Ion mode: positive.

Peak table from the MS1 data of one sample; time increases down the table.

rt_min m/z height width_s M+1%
4.08 623.357 7.9e4 3 54
4.08 525.493 7.7e4 2 -
4.08 619.381 7.4e4 1 -
4.08 784.718 7.4e4 1 -
4.08 529.988 7.3e4 2 -
4.08 525.323 7.1e4 2 111
4.08 530.155 7.1e4 2 54
4.08 526.151 6.7e4 2 -
4.08 527.508 6.0e4 2 89
4.08 522.478 5.6e4 2 95
4.08 758.458 4.6e4 6 -
4.08 524.667 4.2e4 1 78
4.08 610.775 3.7e4 1 -
4.08 634.366 3.7e4 2 -
4.08 519.644 3.6e4 1 -
4.08 623.159 3.0e4 1 -
4.08 510.477 2.4e4 1 -
4.09 628.191 9.1e4 2 -
4.09 640.969 7.7e4 2 49
4.09 532.011 7.3e4 2 -
4.09 536.013 7.1e4 2 -
4.09 535.011 6.9e4 2 -
4.09 532.997 6.7e4 2 -
4.09 641.368 6.5e4 2 -
4.09 520.652 6.4e4 3 150
4.09 636.365 4.9e4 3 63
4.09 527.146 4.9e4 2 -
4.09 788.979 4.8e4 4 -
4.09 633.166 4.3e4 1 -
4.09 641.570 4.0e4 1 -
4.09 632.764 4.0e4 1 -
4.09 637.767 4.0e4 1 -
4.09 533.301 2.7e4 1 -
4.09 533.658 9.0e4 2 -
4.09 641.182 8.9e4 2 -
4.09 629.991 7.8e4 2 -
4.09 542.016 7.1e4 2 -
4.09 643.401 6.7e4 2 -
4.09 537.494 6.4e4 2 -
4.09 645.369 6.4e4 3 64
4.09 653.175 6.2e4 2 -
4.09 644.024 6.0e4 2 -
4.09 624.782 5.9e4 2 -
4.09 539.174 5.8e4 1 139
4.09 805.989 5.7e4 2 -
4.09 539.336 5.7e4 2 -
4.09 633.782 5.5e4 3 -
4.09 636.589 5.4e4 1 -
4.09 644.170 4.9e4 2 65
4.09 525.152 4.7e4 2 -
4.09 640.767 4.2e4 2 -
4.09 652.976 4.1e4 2 -
4.09 534.008 4.0e4 1 -
4.09 544.308 3.8e4 1 -
4.09 649.572 3.6e4 2 -
4.10 636.992 9.0e4 2 -
4.10 652.204 7.6e4 1 -
4.10 542.362 7.2e4 2 -
4.10 546.516 6.8e4 2 93
4.10 542.660 6.7e4 2 -
4.10 657.404 6.7e4 2 -
4.10 538.156 6.0e4 2 -
4.10 535.332 6.0e4 3 -
4.10 546.843 5.9e4 3 -
4.10 806.730 5.8e4 2 -
4.10 543.498 5.8e4 1 -
4.10 649.770 5.3e4 2 -
4.10 540.658 4.6e4 2 -
4.10 810.999 4.3e4 3 -
4.10 650.375 3.7e4 1 -
4.10 646.571 3.6e4 1 -
4.10 812.474 3.1e4 1 -
4.10 645.800 8.6e4 2 -
4.10 548.164 8.5e4 2 56
4.10 647.602 7.7e4 2 -
4.10 816.249 7.5e4 2 124
4.10 804.003 7.1e4 2 -
4.10 538.329 6.9e4 8 -
4.10 662.405 6.4e4 1 -
4.10 551.666 6.3e4 2 153
4.10 535.324 6.3e4 6 -
4.10 658.578 6.1e4 2 -
4.10 658.977 4.4e4 2 -
4.10 802.486 4.4e4 3 -
4.10 661.780 3.8e4 2 -
4.10 552.815 3.7e4 1 -
4.10 780.466 3.5e4 1 -
4.10 555.315 3.4e4 2 -
4.10 546.158 2.9e4 2 -
4.11 654.401 8.8e4 2 -
4.11 654.601 7.3e4 2 -
4.11 826.015 6.9e4 1 160
4.11 827.255 6.8e4 2 130
4.11 667.587 6.7e4 2 -
4.11 651.199 6.6e4 2 -
4.11 556.856 6.6e4 2 80
4.11 559.669 6.4e4 2 -
4.11 551.518 6.4e4 2 -
4.11 662.007 5.9e4 2 -
4.11 547.167 5.6e4 3 -
4.11 562.664 5.3e4 2 -
4.11 658.378 5.1e4 2 -
4.11 556.318 5.0e4 1 -
4.11 828.504 4.9e4 2 -
4.12 679.022 9.2e4 2 -
4.12 561.527 8.3e4 2 -
4.12 564.027 8.2e4 3 100
4.12 838.260 7.7e4 2 112
4.12 561.355 7.4e4 2 -
4.12 667.382 7.3e4 3 -
4.12 667.004 6.6e4 2 -
4.12 650.997 6.4e4 1 -
4.12 837.018 6.0e4 1 -
4.12 565.530 5.5e4 2 -
4.12 665.218 5.5e4 2 -
4.12 554.505 5.4e4 2 -
4.12 562.526 5.4e4 2 -
4.12 561.179 5.4e4 2 -
4.12 667.784 5.1e4 2 -
4.12 839.009 5.1e4 1 -
4.12 556.020 4.9e4 3 -
4.12 582.856 4.7e4 4 -
4.12 833.014 4.6e4 2 -
4.12 568.172 4.2e4 2 -
4.12 824.485 3.8e4 3 -
4.12 758.958 3.2e4 5 -
4.12 560.026 3.1e4 1 -
4.12 406.247 2.9e4 2 -
4.12 684.614 9.2e4 2 -
4.12 679.813 8.9e4 2 -
4.12 580.352 8.9e4 2 -
4.12 672.013 8.8e4 2 -
4.12 676.393 8.5e4 2 48
4.12 570.513 8.2e4 2 -
4.12 564.378 7.7e4 2 -
4.12 573.678 7.4e4 2 117
4.12 670.415 7.2e4 1 -
4.12 568.532 6.9e4 2 -
4.12 672.215 6.8e4 1 -
4.12 569.174 6.4e4 2 -
4.12 563.668 6.4e4 2 -
4.12 565.350 5.9e4 2 -
4.12 659.800 5.7e4 2 -
4.12 676.191 5.3e4 2 -
4.12 577.331 5.2e4 2 -
4.12 680.393 4.8e4 2 -
4.12 684.795 4.6e4 2 -
4.12 680.592 4.2e4 2 -
4.12 722.947 4.1e4 2 -
4.12 553.667 4.1e4 2 -
4.12 681.393 3.8e4 2 -
4.13 560.342 8.8e4 6 -
4.13 859.284 8.8e4 2 61
4.13 687.624 8.6e4 2 -
4.13 860.523 8.3e4 2 -
4.13 688.819 8.3e4 2 -
4.13 688.623 8.1e4 1 -
4.13 859.533 8.0e4 2 -
4.13 199.125 7.7e4 8 -
4.13 577.534 7.3e4 2 86
4.13 570.677 6.9e4 3 94
4.13 571.356 6.8e4 2 -
4.13 685.395 6.0e4 1 66
4.13 684.993 5.7e4 1 -
4.13 860.274 5.3e4 2 127
4.13 571.884 5.2e4 1 -
4.13 689.397 4.6e4 2 -
4.13 943.569 3.9e4 6 -
4.13 766.964 3.6e4 4 -
4.13 300.191 3.1e4 3 -
4.13 329.545 3.0e4 3 -
4.13 568.030 3.0e4 2 -
4.13 415.254 2.9e4 3 -
4.13 697.425 8.8e4 2 -
4.13 693.423 8.7e4 3 -
4.13 581.521 8.4e4 2 -
4.13 680.816 7.8e4 2 -
4.13 681.020 7.2e4 1 -
4.13 870.540 7.0e4 1 -
4.13 701.431 6.9e4 3 -
4.13 855.519 6.8e4 7 -
4.13 693.798 5.9e4 1 -
4.13 604.867 5.4e4 3 -
4.13 702.406 4.8e4 2 67
4.13 698.404 4.8e4 2 -
4.13 155.099 3.9e4 7 -
4.13 744.952 3.6e4 2 -
4.13 428.262 3.0e4 4 -
4.14 723.439 8.9e4 7 -
4.14 870.291 8.2e4 2 61
4.14 579.356 7.6e4 3 -
4.14 706.230 7.2e4 2 -
4.14 572.034 6.9e4 2 -
4.14 882.535 6.7e4 2 -
4.14 689.621 6.5e4 2 -
4.14 697.627 6.4e4 2 -
4.14 811.493 6.3e4 7 -
4.14 583.183 6.2e4 2 -
4.14 575.035 5.9e4 2 -
4.14 494.303 5.6e4 8 -
4.14 516.316 5.2e4 8 -
4.14 702.606 5.1e4 2 -
4.14 353.217 4.9e4 8 -
4.14 584.835 4.5e4 2 -
4.14 589.337 4.5e4 2 -
4.14 582.537 4.4e4 2 -
4.14 450.275 3.7e4 8 -
4.14 708.444 9.0e4 2 -
4.14 592.361 8.7e4 2 100
4.14 585.687 8.0e4 2 -
4.14 605.370 8.0e4 2 -
4.14 602.203 7.9e4 2 -
4.14 705.239 7.9e4 2 -
4.14 595.693 7.9e4 2 115
4.14 881.300 7.3e4 2 -
4.14 881.550 7.3e4 1 -
4.14 717.250 7.1e4 2 -
4.14 595.842 7.0e4 2 69
4.14 590.547 6.8e4 1 -
4.14 711.409 6.0e4 2 -
4.14 715.034 5.8e4 1 -
4.14 601.339 5.0e4 1 -
4.14 599.344 4.8e4 1 -
4.14 893.295 4.7e4 2 115
4.14 709.266 4.7e4 2 -
4.14 590.043 4.6e4 2 -
4.14 883.775 4.1e4 1 -
4.14 706.408 3.9e4 2 -
4.14 592.839 3.7e4 1 -
4.14 124.080 3.3e4 3 -
4.15 600.709 8.6e4 2 176
4.15 602.867 8.5e4 1 111
4.15 599.865 7.5e4 2 -
4.15 603.694 7.2e4 1 82
4.15 893.540 6.6e4 2 -
4.15 714.042 6.0e4 2 -
4.15 593.188 5.8e4 2 -
4.15 714.242 5.7e4 2 -
4.15 287.177 5.5e4 8 -
4.15 670.407 5.4e4 4 -
4.15 606.846 5.0e4 1 -
4.15 585.359 4.6e4 2 -
4.15 626.880 4.5e4 4 -
4.15 904.300 3.6e4 1 147
4.15 727.646 9.2e4 2 -
4.15 612.881 8.5e4 3 -
4.15 728.042 6.8e4 2 -
4.15 606.551 6.5e4 2 -
4.15 903.557 6.3e4 1 -
4.15 904.547 5.7e4 1 -
4.15 723.841 5.7e4 2 -
4.15 610.851 5.3e4 1 -
4.15 899.543 5.1e4 7 -
4.15 610.350 4.2e4 2 -
4.15 459.282 3.8e4 8 -
4.15 731.848 3.8e4 2 -
4.15 146.094 3.0e4 4 -
4.16 735.859 9.1e4 3 -
4.16 618.203 9.0e4 2 42
4.16 607.040 8.6e4 2 -
4.16 744.268 7.6e4 2 -
4.16 614.704 7.0e4 2 79
4.16 737.443 6.8e4 2 -
4.16 612.559 6.1e4 2 -
4.16 914.313 5.8e4 2 72
4.16 614.199 5.4e4 2 -
4.16 915.553 5.0e4 1 -
4.16 745.455 5.0e4 3 -
4.16 607.697 4.5e4 2 -
4.16 732.846 4.5e4 2 -
4.16 472.288 3.8e4 7 -
4.16 732.445 3.8e4 2 -
4.16 915.307 3.5e4 1 -
4.16 331.201 3.3e4 3 -
4.16 733.420 3.1e4 1 -
4.16 406.251 3.0e4 2 -
4.16 133.085 9.2e4 8 -
4.16 623.225 8.7e4 2 178
4.16 767.467 8.1e4 8 -
4.16 309.192 8.0e4 8 -
4.16 613.374 7.5e4 2 171
4.16 614.556 7.2e4 3 -
4.16 745.261 7.1e4 2 -
4.16 631.570 7.0e4 2 -
4.16 740.461 6.6e4 2 -
4.16 753.466 6.6e4 2 63
4.16 538.612 6.3e4 2 -
4.16 619.208 6.1e4 2 -
4.16 615.384 6.0e4 2 -
4.16 936.580 5.7e4 2 -
4.16 740.662 5.4e4 2 -
4.16 925.571 5.3e4 2 -
4.16 926.812 5.0e4 1 -
4.16 621.562 5.0e4 1 -
4.16 537.760 4.7e4 2 -
4.16 611.556 4.0e4 1 -
4.16 627.862 4.0e4 2 -
4.16 746.252 3.9e4 1 -
4.17 634.722 8.0e4 2 -
4.17 630.727 7.6e4 2 -
4.17 754.064 6.6e4 2 -
4.17 625.712 6.6e4 2 86
4.17 753.074 6.4e4 2 -
4.17 635.216 5.9e4 3 -
4.17 541.762 5.2e4 2 -
4.17 541.048 4.8e4 2 -
4.17 763.461 4.8e4 2 -
4.17 543.627 4.5e4 2 -
4.17 937.822 4.4e4 2 -
4.17 633.366 4.3e4 1 -
4.17 722.944 4.0e4 3 -
4.17 397.242 3.6e4 7 -
4.17 714.933 3.5e4 1 -
4.17 630.070 9.0e4 2 118
4.17 550.339 7.8e4 2 -
4.17 636.216 7.7e4 2 81
4.17 761.476 7.7e4 2 -
4.17 626.384 7.7e4 7 -
4.17 642.726 7.4e4 2 74
4.17 761.676 7.4e4 2 -
4.17 636.568 7.2e4 2 -
4.17 770.277 6.9e4 2 -
4.17 549.773 6.7e4 2 -
4.17 636.383 6.4e4 2 98
4.17 761.877 6.4e4 2 -
4.17 550.484 6.4e4 2 -
4.17 762.269 6.2e4 2 -
4.17 628.049 6.1e4 2 121
4.17 549.917 6.0e4 2 -
4.17 553.773 5.8e4 2 -
4.17 550.771 5.7e4 1 -
4.17 762.870 5.3e4 2 -
4.17 637.400 5.3e4 2 -
4.17 544.901 5.2e4 2 -
4.17 627.214 5.0e4 2 -
4.17 947.587 4.9e4 2 -
4.17 771.668 4.9e4 2 -
4.17 556.346 4.9e4 2 -
4.17 770.682 4.9e4 2 -
4.17 752.468 4.7e4 2 -
4.17 544.758 4.6e4 2 -
4.17 650.564 4.4e4 2 93
4.17 548.192 4.4e4 1 -
4.17 948.572 4.0e4 1 -
4.17 557.317 3.9e4 3 -
4.17 554.466 3.7e4 1 -
4.17 541.191 3.6e4 2 -
4.18 644.906 8.9e4 2 84
4.18 771.475 8.1e4 2 -
4.18 640.218 8.0e4 2 61
4.18 642.074 7.7e4 2 42
4.18 770.478 7.5e4 2 -
4.18 652.737 6.9e4 3 -
4.18 642.894 6.9e4 2 79
4.18 780.473 6.4e4 5 64
4.18 633.714 6.3e4 2 -
4.18 646.226 5.9e4 2 -
4.18 556.622 5.4e4 2 -
4.18 647.561 5.3e4 2 -
4.18 557.620 5.2e4 2 -
4.18 647.373 5.0e4 1 -
4.18 772.467 5.0e4 2 -
4.18 540.912 4.6e4 2 -
4.18 551.050 4.5e4 2 -
4.18 557.770 4.4e4 2 -
4.18 560.621 4.2e4 2 -
4.18 634.067 3.6e4 2 -
4.18 650.227 8.7e4 2 -
4.18 643.721 7.9e4 2 -
4.18 562.350 7.5e4 2 -
4.18 563.058 7.4e4 2 -
4.18 649.579 7.3e4 2 -
4.18 656.905 7.1e4 3 66
4.18 780.279 7.0e4 2 -
4.18 657.730 6.6e4 2 -
4.18 654.725 6.5e4 2 -
4.18 562.496 6.3e4 2 -
4.18 779.090 6.3e4 2 -
4.18 649.404 6.2e4 1 115
4.18 652.081 6.2e4 2 157
4.18 555.922 6.0e4 2 -
4.18 563.202 5.9e4 2 -
4.18 563.772 5.9e4 2 -
4.18 664.092 5.8e4 2 63
4.18 559.771 5.8e4 2 -
4.18 664.245 5.7e4 2 -
4.18 556.074 5.5e4 3 -
4.18 653.582 5.5e4 2 -
4.18 563.624 5.3e4 2 -
4.18 779.878 5.2e4 2 -
4.18 659.917 5.2e4 2 -
4.18 569.782 5.1e4 2 -
4.18 657.088 5.1e4 2 -
4.18 553.629 5.1e4 2 -
4.18 563.913 5.1e4 2 -
4.18 566.347 5.0e4 2 -
4.18 644.076 4.9e4 2 -
4.18 570.348 4.8e4 2 -
4.18 648.223 4.4e4 1 94
4.18 650.399 4.3e4 1 -
